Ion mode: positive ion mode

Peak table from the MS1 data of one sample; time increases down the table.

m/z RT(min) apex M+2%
146.992 8.98 3.0e0 -
170.088 8.99 4.1e0 -
236.938 9.00 1.0e1 -
153.006 9.00 6.1e0 -
112.017 9.00 8.0e1 -
101.515 9.00 5.1e0 -
115.968 9.01 3.6e1 -
126.960 9.01 1.5e1 -
100.507 9.03 3.0e1 -
131.948 9.03 6.1e0 -
130.967 9.05 9.3e1 -
110.019 9.05 5.3e1 -
139.991 9.05 4.8e1 -
111.518 9.05 2.4e1 -
140.995 9.06 1.4e1 -
141.961 9.06 8.3e1 -
147.970 9.09 1.2e1 -
117.969 9.09 8.6e0 -
127.964 9.09 6.1e0 -
141.965 9.10 9.5e1 -
114.071 9.10 3.0e0 -
101.069 9.11 9.9e0 -
102.023 9.11 4.1e0 -
419.230 9.11 8.0e1 -
369.169 9.11 4.1e1 -
112.517 9.11 1.4e1 -
121.067 9.13 9.3e1 -
119.046 9.13 8.7e0 -
811.327 9.13 7.1e0 -
370.836 9.14 6.1e0 -
187.969 9.17 7.1e0 -
141.961 9.17 9.2e1 -
186.960 9.17 7.5e1 -
145.929 9.18 2.2e1 -
125.982 9.18 9.1e0 -
102.133 9.18 4.1e0 -
112.016 9.19 8.0e1 -
111.981 9.19 3.3e1 -
126.963 9.19 1.3e1 -
171.998 9.21 2.6e1 -
